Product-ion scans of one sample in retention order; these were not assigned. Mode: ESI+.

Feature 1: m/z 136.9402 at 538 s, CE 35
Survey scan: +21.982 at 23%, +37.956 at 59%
> 50 %:
81.0702	119.0358
10–50 %:
56.8999	116.9293

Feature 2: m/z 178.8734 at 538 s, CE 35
> 50 %:
88.0219	174.7981	178.8739
10–50 %:
98.9261

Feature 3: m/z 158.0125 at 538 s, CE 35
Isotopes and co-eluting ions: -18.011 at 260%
> 50 %:
54.8972	67.0465	71.9686	119.0028

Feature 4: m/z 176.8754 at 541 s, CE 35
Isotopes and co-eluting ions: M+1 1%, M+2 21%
> 50 %:
176.8760
10–50 %:
50.8942	52.1402	52.7890	57.9448	61.2919	106.6588	121.1887	156.5589

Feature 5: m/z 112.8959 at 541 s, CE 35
> 50 %:
65.9020	70.0597	94.9073

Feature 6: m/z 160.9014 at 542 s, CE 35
> 50 %:
160.9018
10–50 %:
51.2528	59.3846	59.7742	61.5101	61.6230	64.3773	68.9681	69.5679	107.3968	126.2900	130.6371

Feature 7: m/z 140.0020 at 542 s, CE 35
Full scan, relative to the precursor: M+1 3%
> 50 %:
69.0338
10–50 %:
51.0625	51.8981

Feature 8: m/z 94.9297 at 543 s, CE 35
> 50 %:
51.1764	61.8590	94.9300

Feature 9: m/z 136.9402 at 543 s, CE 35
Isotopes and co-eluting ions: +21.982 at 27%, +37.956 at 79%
> 50 %:
81.0701
10–50 %:
53.9900	57.9713	61.9069	84.0980	95.0859	119.0353

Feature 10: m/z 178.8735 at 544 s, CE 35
> 50 %:
88.0217	105.0867	178.8737
10–50 %:
91.0534

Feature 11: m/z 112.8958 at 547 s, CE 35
> 50 %:
61.7059	64.4092	70.5421	73.2056	112.8961
10–50 %:
57.5769

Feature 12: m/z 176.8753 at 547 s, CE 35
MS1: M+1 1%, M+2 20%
> 50 %:
176.8760
10–50 %:
60.4435	64.4962	65.8866	69.0712	122.6147	123.6235	152.7823	164.2493

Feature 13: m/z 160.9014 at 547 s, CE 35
> 50 %:
160.9018
10–50 %:
56.0454	57.0398	110.9369	114.0873

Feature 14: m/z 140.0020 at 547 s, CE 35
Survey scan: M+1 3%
> 50 %:
69.0338
10–50 %:
70.0372	136.9089

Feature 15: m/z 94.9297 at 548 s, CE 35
> 50 %:
59.8537	62.2746	62.5434	68.6819	80.9621	83.5585

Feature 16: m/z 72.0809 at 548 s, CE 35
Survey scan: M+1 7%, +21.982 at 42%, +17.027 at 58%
> 50 %:
72.0812
10–50 %:
50.7377	62.3982

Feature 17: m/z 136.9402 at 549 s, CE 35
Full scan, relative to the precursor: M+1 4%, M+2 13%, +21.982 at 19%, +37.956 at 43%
> 50 %:
81.0702	95.0858
10–50 %:
61.0163	82.0546	100.8823	115.0943

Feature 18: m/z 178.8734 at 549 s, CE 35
> 50 %:
178.8738
10–50 %:
57.8938	57.9252	89.0690	110.1423

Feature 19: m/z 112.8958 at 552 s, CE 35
> 50 %:
53.4262	104.5452	107.1652	112.8959
10–50 %:
61.8784	70.0201	79.3753

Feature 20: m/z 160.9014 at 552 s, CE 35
> 50 %:
87.0488	160.9018
10–50 %:
57.8990	69.8825	133.9228	151.1100

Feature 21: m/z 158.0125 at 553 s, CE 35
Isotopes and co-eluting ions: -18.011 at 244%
> 50 %:
62.9499	135.9601

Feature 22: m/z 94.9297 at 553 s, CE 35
> 50 %:
53.0125	67.0195	94.9299

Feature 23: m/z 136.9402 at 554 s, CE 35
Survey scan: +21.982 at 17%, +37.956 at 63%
> 50 %:
81.0701
10–50 %:
54.0506	95.0858

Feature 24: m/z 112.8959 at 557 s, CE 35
> 50 %:
56.0374	82.9319	84.0869

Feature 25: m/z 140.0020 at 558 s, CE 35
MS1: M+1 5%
> 50 %:
69.0338
10–50 %:
50.0478	56.6135	67.0077	67.2412	73.4912	84.1606	103.4568	115.6933	126.2833

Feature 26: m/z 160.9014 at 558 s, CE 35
> 50 %:
160.9018
10–50 %:
79.0541	81.9573	123.9775

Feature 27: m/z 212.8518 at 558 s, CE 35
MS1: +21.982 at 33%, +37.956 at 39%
> 50 %:
69.0512	112.1126	131.9547	149.9723	149.9793	149.9947	150.0020	212.8530
10–50 %:
58.0193	58.8898

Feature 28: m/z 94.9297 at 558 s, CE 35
> 50 %:
54.0092	76.8893	81.1172

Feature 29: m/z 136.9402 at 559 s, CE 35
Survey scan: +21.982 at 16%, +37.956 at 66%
> 50 %:
81.0701
10–50 %:
95.0858	108.0998

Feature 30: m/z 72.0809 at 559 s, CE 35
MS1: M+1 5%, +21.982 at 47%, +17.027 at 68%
> 50 %:
72.0812
10–50 %:
50.8595	65.3440

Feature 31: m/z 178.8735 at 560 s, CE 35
> 50 %:
88.0220	178.8739
10–50 %:
144.0058	163.1116	167.0017

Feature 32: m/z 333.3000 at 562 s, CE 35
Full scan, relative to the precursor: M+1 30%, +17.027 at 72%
> 50 %:
59.0494	176.8759
10–50 %:
57.9806	85.1015	131.8913

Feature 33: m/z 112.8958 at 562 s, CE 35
> 50 %:
75.0927	90.8666	112.8958

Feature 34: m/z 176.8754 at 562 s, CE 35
> 50 %:
176.8761
10–50 %:
57.0539	69.9742	105.9669	147.0903

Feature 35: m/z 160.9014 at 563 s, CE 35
> 50 %:
94.8912	107.9462	160.9018

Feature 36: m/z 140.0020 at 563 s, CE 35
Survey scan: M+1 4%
> 50 %:
69.0337
10–50 %:
50.0456	56.9663

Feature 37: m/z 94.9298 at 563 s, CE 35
> 50 %:
65.9281	68.9628	82.9115	94.9300

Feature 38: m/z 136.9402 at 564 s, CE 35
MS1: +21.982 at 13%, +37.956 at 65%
> 50 %:
68.8930	81.0702	95.0859	110.0352	119.0355
10–50 %:
93.9194

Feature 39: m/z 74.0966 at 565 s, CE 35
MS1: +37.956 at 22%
> 50 %:
74.0969
10–50 %:
56.0498

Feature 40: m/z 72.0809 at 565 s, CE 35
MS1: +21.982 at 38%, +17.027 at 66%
> 50 %:
72.0813
10–50 %:
50.3477	51.3574	55.7113	56.7629	61.8320	62.6342	65.9017	68.9338

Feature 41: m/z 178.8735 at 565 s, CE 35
> 50 %:
88.0218	178.8741
10–50 %:
57.9627	65.9634	73.0286	87.8647	106.0177	157.7991	159.0072

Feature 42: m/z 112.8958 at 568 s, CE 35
> 50 %:
84.9139	112.8962
10–50 %:
71.9411

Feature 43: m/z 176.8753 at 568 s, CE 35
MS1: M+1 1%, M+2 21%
> 50 %:
176.8758
10–50 %:
114.0288
≤ 10 %:
71.1029	75.9267

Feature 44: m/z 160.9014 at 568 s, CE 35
> 50 %:
160.9018
10–50 %:
50.4839	61.8054	101.4067	103.1925	139.8342

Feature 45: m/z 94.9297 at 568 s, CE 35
> 50 %:
51.8309	83.8206

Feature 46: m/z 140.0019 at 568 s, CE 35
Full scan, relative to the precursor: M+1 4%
> 50 %:
69.0338
10–50 %:
51.0272	53.0436	56.9649	90.1103	107.1041

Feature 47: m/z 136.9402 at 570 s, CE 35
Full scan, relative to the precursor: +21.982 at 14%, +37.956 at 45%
> 50 %:
81.0701
10–50 %:
95.0859	102.9817

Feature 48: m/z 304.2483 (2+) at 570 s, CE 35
> 50 %:
69.0703	111.1174
10–50 %:
112.8961	114.8935	199.1696
≤ 10 %:
55.5149	57.8049	65.3832	70.9836	79.4256	81.0591	110.4423	200.2852	206.5979	232.2331	296.5957	372.6167	415.2461

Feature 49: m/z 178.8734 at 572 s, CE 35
> 50 %:
88.0218	178.8739
10–50 %:
143.1629

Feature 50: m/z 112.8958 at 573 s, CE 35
> 50 %:
112.8961
10–50 %:
75.0326	76.9277

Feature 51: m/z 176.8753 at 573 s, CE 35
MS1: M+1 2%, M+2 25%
> 50 %:
176.8760
10–50 %:
64.8938	76.0426	111.0796	133.0749	172.9634

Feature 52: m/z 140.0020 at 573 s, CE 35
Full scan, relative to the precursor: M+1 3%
> 50 %:
52.2677	65.5371	69.0337	72.7547	74.7591	79.4175	81.9656	88.2745	111.4004

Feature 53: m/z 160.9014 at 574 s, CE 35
> 50 %:
160.9019
10–50 %:
60.4610	67.4625	70.2461	72.5650	81.0024	91.3306

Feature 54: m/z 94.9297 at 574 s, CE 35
> 50 %:
63.7651	63.8501	68.0014	77.3162	79.2969	81.5862

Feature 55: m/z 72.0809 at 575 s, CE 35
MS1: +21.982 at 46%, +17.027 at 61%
> 50 %:
72.0812
10–50 %:
53.3525	55.6754	56.4599	61.9444

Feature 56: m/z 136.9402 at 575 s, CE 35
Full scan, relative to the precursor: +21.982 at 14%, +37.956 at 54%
> 50 %:
81.0702	95.0859
10–50 %:
51.9334	58.0260

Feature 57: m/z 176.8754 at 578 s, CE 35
> 50 %:
176.8762
10–50 %:
55.2123	75.4958	81.0457	87.5434	95.4285	115.7388	122.2271	140.5150	173.5459
≤ 10 %:
50.0461	50.3780	69.5988	84.6676	102.8153

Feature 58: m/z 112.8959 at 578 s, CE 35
> 50 %:
112.8960
10–50 %:
51.4482	52.9395	55.4957	58.3928	58.8200	69.3086	78.5677	79.2483

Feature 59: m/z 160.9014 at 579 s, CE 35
> 50 %:
160.9019
10–50 %:
101.8967	102.0729	108.9265	153.0982	157.0494

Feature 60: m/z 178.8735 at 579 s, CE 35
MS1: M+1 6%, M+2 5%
> 50 %:
75.2753	88.0218	178.8740
10–50 %:
60.4655	71.4119	77.3107	77.5312	84.3233	97.6249	98.5356	99.0714	126.7918

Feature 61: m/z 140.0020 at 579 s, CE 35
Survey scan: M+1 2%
> 50 %:
56.9100	69.0003	69.0339	110.9834

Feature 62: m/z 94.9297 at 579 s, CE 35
> 50 %:
52.7824	55.4856	57.4571	71.9416

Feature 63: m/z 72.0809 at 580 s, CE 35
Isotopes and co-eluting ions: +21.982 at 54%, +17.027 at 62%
> 50 %:
72.0812
10–50 %:
61.1462	61.1552	62.4643

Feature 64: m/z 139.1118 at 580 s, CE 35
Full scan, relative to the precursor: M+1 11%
> 50 %:
69.0337	139.1121

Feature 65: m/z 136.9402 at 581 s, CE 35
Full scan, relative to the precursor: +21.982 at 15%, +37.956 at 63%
> 50 %:
81.0702
10–50 %:
51.9325	82.0138	95.0857

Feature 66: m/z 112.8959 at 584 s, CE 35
> 50 %:
112.8962
10–50 %:
86.9576	107.9339

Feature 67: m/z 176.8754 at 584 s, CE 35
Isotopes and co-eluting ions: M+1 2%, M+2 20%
> 50 %:
176.8758
10–50 %:
78.0591	87.8833	98.0593	102.1222	171.8535

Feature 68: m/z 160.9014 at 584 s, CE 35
> 50 %:
160.9020
10–50 %:
57.7287	59.1023	62.3836	74.1117	83.1134	139.8040	144.6806

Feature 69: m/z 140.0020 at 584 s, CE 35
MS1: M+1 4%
> 50 %:
69.0336
10–50 %:
127.1283

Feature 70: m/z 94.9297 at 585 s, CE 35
> 50 %:
85.0019

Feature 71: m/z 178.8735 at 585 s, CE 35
> 50 %:
88.0217	92.1105	113.0419	124.0303	133.1201	149.9763	149.9842	149.9990	150.0063	150.0142	178.8743

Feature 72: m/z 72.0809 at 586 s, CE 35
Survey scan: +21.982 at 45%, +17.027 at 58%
> 50 %:
72.0811
10–50 %:
51.0399	56.8701	58.8849

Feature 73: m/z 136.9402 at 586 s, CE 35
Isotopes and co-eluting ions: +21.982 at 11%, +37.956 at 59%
> 50 %:
81.0701
10–50 %:
60.9619	95.0859	119.0358

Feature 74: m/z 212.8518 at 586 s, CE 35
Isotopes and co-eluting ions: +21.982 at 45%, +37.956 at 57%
> 50 %:
57.9952	85.1037	94.9299	112.8961	114.8930	148.0051	149.9785	149.9935	150.0013	157.1321	212.8528

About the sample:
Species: Vibrio cholerae
MS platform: Thermo Fusion Orbitrap
Study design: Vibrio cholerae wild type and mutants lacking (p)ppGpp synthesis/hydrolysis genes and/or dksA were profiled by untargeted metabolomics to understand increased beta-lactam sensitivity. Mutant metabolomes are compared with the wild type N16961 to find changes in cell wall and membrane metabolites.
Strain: N16961 background
Material: bacterial cells
Method: hilic pos
Sample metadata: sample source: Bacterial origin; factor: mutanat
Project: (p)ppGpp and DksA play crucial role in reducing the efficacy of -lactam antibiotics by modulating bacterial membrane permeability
